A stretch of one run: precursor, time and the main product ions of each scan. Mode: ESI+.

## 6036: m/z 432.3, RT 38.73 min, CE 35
123.1: 38,
133.0: 32,
145.0: 31,
147.0: 57,
189.1: 999,
191.1: 34,
207.0: 334,
225.0: 452,
252.3: 47,
270.0: 28,
271.3: 22,
344.5: 22,
351.3: 85,
358.0: 40,
367.8: 55,
368.7: 122,
369.4: 96,
371.1: 41,
386.6: 206,
396.1: 26,
414.1: 217,
415.4: 59

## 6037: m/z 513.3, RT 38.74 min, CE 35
287.2: 23,
305.1: 25,
333.2: 23,
347.2: 22,
351.1: 68,
361.1: 22,
399.4: 28,
417.0: 42,
431.4: 58,
441.2: 25,
449.4: 81,
451.3: 22,
459.2: 29,
469.3: 109,
470.5: 23,
477.2: 477,
495.3: 999,
496.4: 27

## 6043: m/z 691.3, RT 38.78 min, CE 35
303.3: 60,
304.3: 38,
306.8: 90,
308.1: 56,
321.4: 55,
349.3: 71,
350.1: 39,
360.4: 67,
368.1: 163,
441.3: 48,
512.3: 40,
554.4: 60,
586.3: 25,
588.0: 43,
600.6: 42,
610.9: 56,
624.7: 188,
636.5: 76,
638.2: 264,
648.2: 63,
656.1: 728,
658.5: 58,
667.0: 28,
671.8: 32,
673.8: 999,
674.5: 538,
675.3: 30,
691.5: 29

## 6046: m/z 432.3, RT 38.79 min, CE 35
136.9: 45,
145.2: 72,
147.0: 66,
160.7: 21,
173.1: 25,
189.1: 999,
191.1: 209,
207.1: 415,
209.2: 30,
224.9: 511,
252.1: 93,
303.0: 85,
309.1: 23,
319.0: 29,
350.4: 37,
351.2: 44,
369.0: 327,
373.0: 21,
374.5: 25,
386.8: 362,
396.9: 22,
398.4: 22,
402.1: 48,
410.7: 21,
413.4: 66,
414.3: 109,
415.2: 213,
420.1: 28

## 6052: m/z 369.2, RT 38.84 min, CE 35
127.0: 21,
151.1: 21,
163.1: 21,
173.2: 35,
177.0: 93,
189.2: 107,
191.1: 524,
207.0: 999,
213.1: 20,
243.2: 74,
279.2: 29,
303.4: 25,
304.4: 30,
305.0: 60,
313.2: 31,
315.1: 36,
323.1: 24,
325.2: 20,
327.1: 71,
332.6: 26,
333.3: 83,
349.3: 31,
351.1: 806,
355.7: 47

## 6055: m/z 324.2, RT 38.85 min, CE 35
212.1: 29,
268.1: 999

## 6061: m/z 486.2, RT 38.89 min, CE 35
347.2: 89,
450.2: 245,
451.2: 63,
468.2: 999

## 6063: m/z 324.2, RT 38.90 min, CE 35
212.1: 30,
268.1: 999

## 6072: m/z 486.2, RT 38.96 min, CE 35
347.1: 75,
450.2: 207,
451.1: 73,
468.2: 999

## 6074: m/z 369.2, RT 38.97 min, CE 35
161.2: 158,
166.0: 209,
190.1: 235,
191.2: 412,
192.1: 756,
207.0: 778,
208.1: 999,
228.2: 106,
244.2: 415,
250.0: 128,
252.2: 107,
256.1: 87,
268.2: 159,
304.1: 105,
310.3: 101,
316.3: 120,
317.1: 116,
324.3: 87,
325.1: 120,
326.0: 107,
328.1: 126,
329.2: 101,
340.2: 87,
342.2: 563,
352.1: 966,
353.1: 169,
358.2: 133,
361.1: 120

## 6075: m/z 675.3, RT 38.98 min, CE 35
233.1: 46,
269.2: 111,
307.0: 170,
315.2: 114,
331.0: 66,
333.1: 185,
350.4: 75,
351.2: 263,
370.0: 41,
452.1: 69,
483.7: 62,
512.3: 91,
535.4: 87,
561.2: 35,
576.9: 96,
585.0: 93,
603.4: 56,
612.9: 63,
621.1: 306,
623.2: 63,
639.1: 788,
641.5: 123,
648.1: 54,
655.4: 56,
656.6: 74,
657.2: 999,
663.7: 81,
665.1: 34

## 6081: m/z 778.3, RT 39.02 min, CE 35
331.2: 40,
452.2: 89,
470.2: 412,
598.3: 26,
614.2: 98,
616.2: 34,
632.2: 999,
724.3: 54,
742.0: 52,
760.2: 140

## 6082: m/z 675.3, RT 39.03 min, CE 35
269.3: 44,
287.2: 23,
289.0: 30,
304.9: 50,
307.1: 133,
315.2: 53,
333.2: 117,
351.0: 205,
358.1: 28,
495.1: 47,
500.3: 23,
537.1: 55,
575.2: 21,
593.9: 35,
603.2: 68,
611.3: 38,
615.2: 28,
621.0: 227,
626.0: 62,
629.2: 28,
639.1: 492,
655.4: 60,
656.4: 57,
657.1: 999,
658.5: 25,
663.4: 42

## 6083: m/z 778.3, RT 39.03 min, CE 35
232.0: 40,
268.1: 27,
269.0: 26,
285.2: 26,
313.2: 28,
331.1: 61,
452.2: 89,
453.2: 77,
470.2: 450,
471.2: 278,
598.2: 38,
599.2: 43,
614.2: 91,
615.3: 84,
616.3: 34,
617.4: 22,
632.2: 999,
633.3: 876,
724.4: 64,
725.3: 43,
742.2: 42,
743.1: 47,
760.2: 166,
761.3: 152

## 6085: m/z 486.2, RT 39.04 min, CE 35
347.2: 92,
379.2: 33,
450.2: 239,
451.2: 98,
468.2: 999

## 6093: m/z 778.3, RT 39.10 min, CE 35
232.0: 24,
285.1: 21,
313.2: 21,
331.2: 31,
452.2: 83,
470.2: 397,
598.3: 35,
614.2: 79,
616.3: 29,
632.1: 999,
724.2: 45,
742.2: 44,
760.3: 145

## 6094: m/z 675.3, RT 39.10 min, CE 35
209.2: 25,
269.3: 22,
287.3: 67,
289.1: 57,
297.0: 23,
305.0: 62,
307.0: 102,
315.1: 31,
333.2: 150,
351.0: 113,
513.0: 36,
543.2: 35,
555.1: 36,
603.1: 84,
621.0: 339,
638.5: 64,
639.2: 605,
657.1: 999

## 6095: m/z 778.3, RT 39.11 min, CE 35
232.0: 24,
268.1: 21,
285.1: 22,
313.1: 21,
331.2: 33,
452.2: 77,
470.2: 380,
471.3: 54,
580.0: 22,
598.1: 38,
614.2: 83,
616.2: 43,
632.2: 999,
633.2: 162,
724.2: 49,
742.1: 49,
760.2: 171,
761.3: 40

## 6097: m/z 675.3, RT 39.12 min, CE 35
270.9: 48,
287.2: 96,
287.9: 70,
305.4: 71,
306.5: 49,
307.2: 91,
308.0: 50,
315.1: 53,
323.1: 54,
332.8: 41,
351.2: 96,
352.4: 60,
482.1: 96,
514.2: 141,
534.8: 139,
560.6: 40,
604.3: 79,
615.2: 45,
622.0: 419,
633.2: 47,
639.9: 562,
640.5: 134,
644.1: 255,
657.2: 138,
658.1: 999,
659.4: 61,
664.3: 99,
665.2: 41

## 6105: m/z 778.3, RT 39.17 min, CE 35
232.1: 21,
285.2: 22,
313.2: 22,
331.2: 47,
452.2: 91,
470.2: 420,
598.3: 38,
614.2: 95,
616.1: 41,
632.1: 999,
724.2: 60,
742.1: 42,
760.2: 131

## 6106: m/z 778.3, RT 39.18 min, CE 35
232.0: 33,
250.0: 21,
268.0: 25,
331.1: 41,
452.2: 100,
453.2: 29,
470.2: 396,
471.2: 167,
598.2: 31,
599.3: 21,
614.2: 76,
615.3: 43,
616.3: 37,
632.2: 999,
633.2: 432,
724.3: 43,
742.1: 51,
760.3: 157,
761.4: 88

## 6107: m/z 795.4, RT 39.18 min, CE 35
409.2: 999,
471.1: 45,
529.2: 68,
537.2: 64,
601.7: 213,
615.5: 37,
632.9: 40,
663.3: 35,
680.8: 37,
687.0: 24,
744.2: 29,
745.5: 24,
768.1: 49,
769.4: 31,
777.3: 23,
795.7: 48

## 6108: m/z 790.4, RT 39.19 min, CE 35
352.3: 148,
392.6: 360,
407.2: 112,
464.4: 112,
513.5: 104,
579.4: 110,
605.5: 94,
610.5: 72,
623.7: 85,
627.7: 185,
628.3: 123,
658.8: 123,
664.2: 124,
666.2: 274,
693.8: 104,
700.8: 179,
708.8: 896,
712.6: 222,
757.6: 528,
772.1: 999,
781.7: 410

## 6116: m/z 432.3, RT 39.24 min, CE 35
149.0: 58,
161.1: 39,
189.1: 88,
207.0: 999,
224.3: 61,
224.9: 430,
368.1: 41,
368.9: 289,
386.4: 157,
387.0: 841,
415.1: 33

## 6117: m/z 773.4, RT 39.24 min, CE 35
303.2: 126,
387.0: 299,
456.3: 324,
473.3: 77,
513.1: 466,
536.2: 87,
570.5: 503,
608.7: 101,
611.3: 283,
625.3: 93,
627.0: 160,
644.3: 158,
677.1: 430,
711.4: 999,
713.5: 207,
719.4: 195,
724.3: 472,
737.2: 266,
746.3: 209,
754.8: 562,
755.4: 215,
756.3: 334

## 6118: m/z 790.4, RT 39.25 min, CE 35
397.1: 92,
507.5: 388,
514.2: 353,
597.7: 146,
641.1: 140,
661.4: 103,
673.5: 838,
703.1: 112,
706.2: 471,
729.9: 274,
754.1: 119,
761.4: 962,
771.5: 999,
772.3: 226,
777.7: 668,
778.6: 87,
781.5: 504

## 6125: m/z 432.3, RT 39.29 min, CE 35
147.0: 20,
148.9: 67,
161.0: 39,
163.0: 20,
189.1: 85,
207.0: 999,
224.8: 477,
367.9: 51,
369.0: 269,
386.3: 116,
387.0: 803,
415.2: 22

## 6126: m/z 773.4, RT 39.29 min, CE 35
305.1: 222,
309.4: 396,
368.2: 537,
369.0: 550,
387.1: 371,
388.5: 317,
390.3: 154,
445.4: 248,
465.3: 736,
473.2: 221,
502.2: 546,
510.3: 563,
553.3: 267,
580.1: 237,
593.4: 324,
611.2: 220,
644.1: 332,
649.8: 210,
653.5: 181,
711.3: 860,
719.6: 999,
741.1: 474,
746.4: 648,
754.4: 722,
755.4: 466,
763.5: 127

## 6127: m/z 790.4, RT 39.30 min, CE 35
335.4: 84,
377.9: 151,
508.2: 92,
547.2: 419,
628.3: 218,
630.3: 99,
649.3: 121,
652.1: 366,
660.3: 188,
692.5: 352,
717.2: 351,
736.9: 262,
744.1: 353,
746.2: 195,
772.0: 999,
772.6: 266,
779.8: 138,
781.5: 389,
790.7: 188

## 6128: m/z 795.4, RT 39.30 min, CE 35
409.3: 999,
570.1: 49,
587.7: 56,
601.1: 29,
699.2: 26,
731.8: 35,
740.5: 76,
742.7: 27,
773.0: 54,
776.9: 73

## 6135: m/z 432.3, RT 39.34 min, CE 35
149.0: 51,
161.0: 45,
163.0: 28,
189.1: 84,
207.0: 999,
224.9: 532,
368.8: 360,
386.3: 80,
386.9: 890,
415.2: 28

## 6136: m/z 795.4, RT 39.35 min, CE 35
347.9: 23,
409.3: 999,
433.1: 40,
476.3: 35,
483.2: 53,
535.4: 26,
601.3: 21,
633.0: 37,
648.6: 44,
706.6: 24,
763.3: 58,
776.8: 20

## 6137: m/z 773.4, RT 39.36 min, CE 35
303.0: 502,
342.2: 113,
346.1: 57,
431.6: 136,
465.0: 840,
495.3: 91,
498.4: 68,
511.6: 102,
550.0: 118,
559.3: 80,
581.2: 137,
593.0: 245,
611.3: 351,
627.3: 258,
644.2: 86,
658.2: 41,
706.8: 57,
721.9: 113,
727.2: 72,
729.7: 292,
731.9: 80,
744.9: 102,
752.8: 999,
754.6: 110,
756.4: 151,
758.8: 85

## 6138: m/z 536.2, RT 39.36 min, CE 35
175.0: 226,
232.9: 426,
250.7: 45,
280.9: 51,
308.0: 27,
338.2: 75,
338.9: 275,
343.1: 28,
356.0: 210,
356.8: 999,
518.2: 53,
519.2: 22,
526.5: 21

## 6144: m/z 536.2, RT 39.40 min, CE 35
175.0: 221,
232.9: 503,
251.0: 59,
280.9: 59,
338.8: 346,
356.0: 169,
356.7: 999,
500.8: 22,
511.2: 23,
518.2: 69

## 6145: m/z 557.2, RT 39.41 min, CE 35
289.1: 999,
377.0: 33,
395.1: 30,
451.0: 393,
538.1: 22,
539.2: 85,
547.8: 46

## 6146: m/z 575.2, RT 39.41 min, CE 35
173.1: 74,
187.0: 109,
189.2: 33,
191.0: 63,
205.1: 172,
207.2: 30,
209.1: 102,
215.1: 239,
223.2: 20,
233.0: 459,
235.0: 37,
251.0: 359,
269.1: 99,
281.1: 21,
313.0: 20,
323.2: 31,
341.1: 68,
359.2: 40,
377.1: 78,
395.2: 114,
413.1: 999,
521.2: 30,
539.0: 39,
557.0: 74,
563.7: 36

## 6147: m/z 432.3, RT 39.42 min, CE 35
148.1: 46,
149.0: 61,
150.0: 38,
160.9: 26,
188.9: 29,
190.2: 52,
207.0: 512,
208.1: 679,
224.9: 323,
225.9: 297,
369.1: 180,
369.9: 249,
385.5: 21,
387.1: 323,
388.0: 999,
415.1: 118,
416.0: 24

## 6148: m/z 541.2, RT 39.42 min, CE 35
273.0: 999,
435.1: 103

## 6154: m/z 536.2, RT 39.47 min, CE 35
175.0: 200,
232.9: 405,
250.9: 20,
268.2: 42,
280.6: 76,
338.3: 66,
338.9: 323,
356.7: 999,
374.4: 37,
431.6: 26,
491.0: 22,
518.0: 64

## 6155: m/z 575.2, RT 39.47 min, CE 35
173.0: 28,
177.1: 32,
187.0: 129,
191.1: 72,
205.1: 210,
209.1: 98,
215.0: 211,
233.0: 422,
250.9: 310,
263.1: 28,
269.1: 65,
341.2: 64,
359.2: 59,
377.1: 82,
395.1: 125,
413.2: 999,
539.3: 58,
557.2: 60

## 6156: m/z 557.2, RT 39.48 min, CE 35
251.0: 26,
289.0: 999,
377.1: 40,
395.0: 91,
451.2: 397,
521.2: 52,
539.0: 85

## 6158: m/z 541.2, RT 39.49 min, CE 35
273.0: 999,
435.1: 124

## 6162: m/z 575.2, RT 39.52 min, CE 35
173.0: 28,
177.0: 34,
187.1: 110,
191.0: 96,
205.0: 197,
209.1: 82,
215.0: 181,
216.9: 37,
218.9: 21,
233.1: 308,
251.1: 463,
269.1: 37,
317.2: 21,
323.1: 44,
341.2: 45,
359.3: 114,
377.2: 93,
395.1: 143,
413.1: 999,
488.3: 21,
539.2: 59,
556.0: 31,
557.2: 80

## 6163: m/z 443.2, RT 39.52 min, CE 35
139.0: 35,
142.9: 159,
144.9: 194,
147.0: 32,
156.8: 205,
162.5: 46,
163.1: 88,
173.0: 113,
175.0: 81,
187.0: 323,
190.9: 232,
205.1: 673,
206.9: 45,
209.1: 72,
215.1: 553,
223.2: 51,
233.0: 999,
251.0: 513,
285.2: 71,
288.9: 29,
311.0: 30,
322.1: 38,
371.3: 77,
375.8: 42,
398.8: 29,
407.1: 138,
425.2: 423,
433.6: 29

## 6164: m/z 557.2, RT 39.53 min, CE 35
201.0: 65,
223.1: 25,
233.0: 34,
251.1: 33,
289.0: 999,
297.3: 26,
323.1: 43,
329.1: 33,
359.2: 27,
377.0: 156,
395.2: 87,
437.2: 43,
451.2: 339,
464.5: 32,
475.8: 24,
503.4: 63,
504.8: 40,
521.1: 128,
539.1: 321,
548.2: 30

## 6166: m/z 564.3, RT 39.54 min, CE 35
175.0: 114,
181.1: 103,
185.9: 94,
197.0: 122,
213.1: 84,
232.9: 256,
252.6: 197,
301.4: 179,
312.8: 99,
325.6: 100,
331.2: 77,
356.7: 353,
402.2: 999,
405.3: 131,
408.2: 189,
463.0: 209,
476.9: 107,
483.2: 345,
489.1: 204,
501.0: 268,
503.2: 175,
504.4: 84,
514.8: 158,
518.4: 727,
527.9: 122,
546.3: 555,
547.2: 181,
551.2: 385

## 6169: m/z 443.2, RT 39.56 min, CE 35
126.9: 48,
131.1: 68,
138.9: 47,
143.0: 233,
145.0: 226,
151.0: 42,
157.0: 81,
159.0: 102,
161.2: 39,
163.0: 87,
172.9: 124,
175.1: 56,
177.1: 51,
187.1: 387,
191.0: 164,
205.1: 659,
209.1: 96,
215.1: 713,
223.1: 53,
233.0: 999,
251.0: 619,
365.2: 47,
371.2: 40,
385.3: 42,
389.2: 124,
400.6: 68,
407.0: 196,
425.2: 374

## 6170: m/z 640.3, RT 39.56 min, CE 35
268.9: 43,
275.2: 41,
309.3: 56,
333.4: 45,
346.1: 40,
443.0: 999,
452.2: 108,
466.1: 97,
468.4: 42,
478.2: 87,
511.6: 46,
527.3: 60,
535.4: 175,
540.8: 90,
549.9: 85,
553.6: 47,
560.6: 80,
570.5: 60,
575.5: 60,
586.3: 65,
587.5: 69,
600.9: 213,
604.0: 326,
605.5: 82,
608.2: 77,
621.2: 43,
622.1: 882,
623.2: 193

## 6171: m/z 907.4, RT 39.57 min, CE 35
470.4: 27,
599.3: 170,
632.2: 46,
691.3: 39,
743.1: 23,
761.2: 999,
853.2: 148,
889.1: 52,
889.8: 23

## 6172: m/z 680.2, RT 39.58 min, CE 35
220.1: 54,
308.0: 415,
313.2: 22,
316.6: 23,
317.3: 104,
373.1: 999,
386.2: 34,
452.3: 22,
502.4: 23,
527.2: 30,
551.1: 840,
587.0: 28,
605.3: 201,
625.2: 30,
631.2: 32,
662.2: 173

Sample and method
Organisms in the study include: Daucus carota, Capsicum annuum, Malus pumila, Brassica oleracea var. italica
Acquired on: LTQ-FT (Thermo Fisher Scientific)
Sample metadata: tissue: fruit; organism: Cucurbita maxima; isolate: KDRI2022_SE62_KP014
Data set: LC-MS analysis of 15 vegetables and fruits
Accession: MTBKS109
